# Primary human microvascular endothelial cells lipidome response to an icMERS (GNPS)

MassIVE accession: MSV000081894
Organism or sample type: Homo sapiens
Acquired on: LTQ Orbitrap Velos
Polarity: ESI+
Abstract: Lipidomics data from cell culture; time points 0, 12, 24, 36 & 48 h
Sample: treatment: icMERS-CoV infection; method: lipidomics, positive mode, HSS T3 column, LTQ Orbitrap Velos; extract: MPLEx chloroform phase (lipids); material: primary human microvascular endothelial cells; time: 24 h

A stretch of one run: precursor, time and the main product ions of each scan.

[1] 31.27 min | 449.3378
intense, >30% | 431.4145
moderate, 10-30% | 391.4593,413.3933
faint, <10% | 393.3292,389.4430,123.1014,432.2933,375.3174,165.2031,403.3892,151.1115,193.1854,421.4236,305.3283,376.3654,347.3505,379.2883,307.3460,373.3427,323.3697,333.3496,221.2208,349.4254,387.2762,327.3166

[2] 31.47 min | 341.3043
intense, >30% | 285.2764,267.2257,97.0946,95.0951
moderate, 10-30% | 109.1111,81.1022,123.0992,111.0869,249.2340,137.1106,83.0904
faint, <10% | 85.1167,151.1612,323.3438,125.1123,165.0973,179.1495,193.1833,99.1197,153.1247,215.1941,167.1396,265.3025,79.0538

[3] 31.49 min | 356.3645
intense, >30% | 338.3421
moderate, 10-30% | 295.2996,296.3309,282.2796
faint, <10% | 314.3419,326.3414,286.0103,270.3149,310.3131,310.3460,102.0552,300.3235,314.9210,268.0003,97.1008,328.3586,280.3000,268.3014,298.3101,296.2926,287.0049,100.0752,300.1693,266.9974,265.1077,246.8007,188.8182

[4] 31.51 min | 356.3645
intense, >30% | 338.3562
moderate, 10-30% | 310.2598,339.3171
faint, <10% | 295.2615,300.2369,296.3611,243.2061,268.1097,311.2763,282.2914,328.3342,314.3831,244.2122,301.1333,324.3842

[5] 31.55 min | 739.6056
intense, >30% | 721.6341,399.3223,665.6740,722.5553
moderate, 10-30% | 681.6155,704.7051,730.8843,679.6735,703.3864,609.5374
faint, <10% | 676.6860,497.4372,255.0830,607.5546,463.3759,501.9297,654.6790,511.4723,615.5899,227.2215,525.4156,682.5615,473.4801,641.7018,700.3981,603.5651,321.3146,517.7280,579.6857,731.6286,652.6178,696.6991,382.4144,526.5456,645.6933,551.2793

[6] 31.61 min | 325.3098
intense, >30% | 325.3079,307.2995
moderate, 10-30% | 95.0853,97.1010,109.1010
faint, <10% | 123.1168,111.1167,135.1169,289.2892,149.1326,135.0807,121.1012,137.1324,163.1482,107.0854,151.1483,125.0961,111.0806,97.0644,139.1116,125.1324,153.1282,165.1644,99.0799,177.1642,191.1806,101.0596,113.0958,93.0696,167.1434,129.0911,205.1950,127.1123,181.1590,173.0959,223.2067

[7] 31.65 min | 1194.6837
intense, >30% | 1177.3969
moderate, 10-30% | 1176.5145,877.8569,1006.1475,1051.3782,752.1547,501.4391,343.4104,967.7722
faint, <10% | 880.6157,325.2750,730.5974,1152.9691,1117.8840,635.6794,859.1273,1178.0195,870.8261,688.5167,1159.6143,968.7982,1149.0573,371.9233,549.9818,1131.9050,796.6251,1017.6665,551.3558,951.8267,931.9949,617.0287,843.8218,834.5314,1156.6489,804.5577,395.4152

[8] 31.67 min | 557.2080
intense, >30% | 540.2162,539.4860
moderate, 10-30% | 501.3681,183.2364,340.0102,538.5318
faint, <10% | 500.3645,499.3663,521.5137,497.3549,459.3919,498.3781,445.3575,522.4724,483.4354,513.4987,314.1986,511.3472,435.3690,371.3025,431.2913,520.7972,548.9758,515.4694,537.4698,357.3112,389.3129

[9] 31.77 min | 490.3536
intense, >30% | 378.1910,377.1877
moderate, 10-30% | 322.1288,434.2553,234.1564,321.1244,235.1602
faint, <10% | 252.1685,233.1536,253.1702,251.1644,109.1013,433.2520,207.1648,206.1610,192.1463,205.1582,287.1659,203.1080,95.0849,123.0808,191.1416,123.1165,327.2809,149.0971,285.2926,135.9133,121.1000,239.9009,362.9994,171.0613,128.1271,279.2507,173.1320,169.0074,323.7965

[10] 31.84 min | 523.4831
intense, >30% | 505.4768,506.4465
moderate, 10-30% | 523.4780,487.4264,465.4698,477.4622,463.3469
faint, <10% | 449.4670,459.5083,467.4154,151.0710,491.5428,393.1041,311.3457,337.3151,464.4411,411.4713,363.3427,495.5023,479.5815,379.3577

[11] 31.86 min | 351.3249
intense, >30% | 351.3232,137.1326,109.1011,123.1168,183.1380,95.0852,333.3156,151.1482,97.1009,113.0596,165.1639,179.1797,141.0910,111.1167
moderate, 10-30% | 165.1272,155.1068,137.0961,207.1742,315.3050,249.2217,179.1434,197.1535,221.1902,193.1589,151.1119,207.2105,149.1326,189.1638,221.2266,163.1484,121.1011,123.0805,305.3211,225.1852,267.2312,135.1170

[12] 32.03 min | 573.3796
intense, >30% | 102.1273,461.3487,515.4421,123.1169,286.3087,271.3183,287.3138,499.2920,121.1009,270.3164,401.2212,293.1296,399.8920,95.0859,171.1386
moderate, 10-30% | 123.0799,101.1021,198.8867

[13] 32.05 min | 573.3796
intense, >30% | 555.4260
moderate, 10-30% | 517.4493,461.3878,515.4807,554.7438
faint, <10% | 287.3583,556.3571,537.4333,485.3290,270.3193,523.0292,510.5501,309.1967,443.4800,457.4679,459.3426,497.4810,531.2756

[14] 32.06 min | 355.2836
intense, >30% | 299.1608,337.3070,243.1373,327.3447,131.0514,233.1892
moderate, 10-30% | 113.0726,309.3723,310.3677,319.3745,338.3651,267.2519,281.3235
faint, <10% | 300.2806,271.2881,170.2074,296.3433,111.1155,308.6979,295.3258,187.0936,171.2032,263.2924,149.1833,211.1675,125.1115,225.1649,153.1504,201.1892,195.1791,273.2618,127.1116,297.2190,110.1348,245.2733,162.9839

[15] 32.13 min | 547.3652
intense, >30% | 530.5014,529.5249
moderate, 10-30% | 491.2427
faint, <10% | 489.4002,511.5174,419.2533,528.4974,475.3654,487.5540,515.5289,473.4796,431.3457,512.4936

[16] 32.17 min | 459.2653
intense, >30% | 403.2546
faint, <10% | 441.4276

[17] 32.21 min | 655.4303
intense, >30% | 638.4843,637.6802
moderate, 10-30% | 599.2936
faint, <10% | 597.6122,328.3863,595.5359,435.3542,636.3653,255.1750,281.2845,581.3231,610.5047,485.5563,329.3114,451.3742,313.1183,337.2053,557.3055,209.1302,620.5689,421.1963,509.3336,307.0262,553.5029

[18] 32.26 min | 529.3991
intense, >30% | 417.2187
moderate, 10-30% | 361.1561,473.2813,211.0520,267.1146
faint, <10% | 305.0945

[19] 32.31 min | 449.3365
intense, >30% | 431.3995
moderate, 10-30% | 391.3310,393.3516,413.4232
faint, <10% | 389.4346,123.0951,151.1572,432.3611,137.1520,375.2971,421.3966,376.3209,179.2250,403.4471,111.1464,419.4731,125.1209,219.1396,139.1793,317.3739,337.2626,333.3546,321.3392,407.4547,309.3406,347.2178,305.3366,195.1795,323.3588

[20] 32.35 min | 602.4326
intense, >30% | 515.3321,585.3733,584.5157
moderate, 10-30% | 583.6180,546.4224,557.3731
faint, <10% | 567.4863,544.6400,593.8669,542.4484,490.4819,489.5085,539.3995,566.7820,341.4114,271.2867,327.2398,593.2620,420.3331,263.2885,525.3398,152.1323,586.5927,529.4407,516.1996,439.2930,528.4688,149.0684,429.3443,392.3614,555.3525,527.5658,196.2419,517.2932,545.3511,361.1954

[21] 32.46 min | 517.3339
intense, >30% | 405.2096,461.2733,404.2068
moderate, 10-30% | 387.2081,460.2693,517.3380,349.1469,443.2707,348.1443
faint, <10% | 403.2035,227.2008,347.1422,331.1460

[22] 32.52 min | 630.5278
intense, >30% | 518.4897
moderate, 10-30% | 519.4460,476.4722
faint, <10% | 475.4611,341.3244,517.6509,270.3335,612.5627,613.5854,363.3843,615.6760

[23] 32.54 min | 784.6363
intense, >30% | 270.3158,459.2662,403.2036
moderate, 10-30% | 515.3284
faint, <10% | 184.0736,256.3005,347.1404,207.9985

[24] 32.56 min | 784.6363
intense, >30% | 515.2842,270.3129
moderate, 10-30% | 459.2547
faint, <10% | 515.9235

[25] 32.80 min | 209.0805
intense, >30% | 191.0887,149.0263,167.0183
faint, <10% | 182.1959,139.1692,153.1248,173.1774,151.0968,163.1640

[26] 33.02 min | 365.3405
intense, >30% | 123.1168,109.1011,365.3449,113.0596,95.0853,137.1326,151.1482,97.1010,155.1068,137.0961,111.1167
moderate, 10-30% | 347.3326,121.1014,135.1168,151.1116,123.0803,165.1636,323.3298,149.1322,320.2950,294.2800,163.1481,307.2989,179.1794,165.1272,141.0904,179.1431,107.0853,284.2944,139.1118,127.0757,111.0804,125.1324,109.0647,197.1545,161.1330

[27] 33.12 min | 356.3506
intense, >30% | 338.3419
moderate, 10-30% | 339.3261,282.2785,184.2059,326.3421,296.3308
faint, <10% | 328.3566,212.2371,314.3417,282.3151,295.2995,270.3150,284.3316,310.3467,97.1009,109.1013,95.0850,111.1170,308.3297,296.2934,324.3382,104.0337

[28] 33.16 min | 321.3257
intense, >30% | 303.3258
moderate, 10-30% | 209.2359,137.1286
faint, <10% | 135.1397,237.2541,123.1605,167.1683,125.1167,195.1797,233.2758,191.1395,153.1172,265.1964,251.2421,81.0762,223.1845,139.1029,304.2562,113.0948,121.1159,165.1864,263.3036,83.0922,249.2696,71.0755,277.3197,257.3133,261.2433,99.1205,275.3388

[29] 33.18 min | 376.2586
intense, >30% | 358.4098,208.1461,359.2554,264.1778,207.1865,263.1707,293.3039
moderate, 10-30% | 320.2935,123.1301,319.3127,341.2704,302.2543
faint, <10% | 157.1331,318.3439,149.1332,166.1621,303.2624,294.2341,292.2804,113.0102,250.1570,109.1493,295.2672,209.1592,191.2195,138.1584,348.3585,287.2703,121.1456,165.1305,240.8350,150.1410,130.9755,136.0673,256.0642,331.2209

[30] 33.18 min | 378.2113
intense, >30% | 360.3270,123.1166,350.3446,375.4344,363.3362,95.0852,111.1174,104.9353,174.0609,133.9565
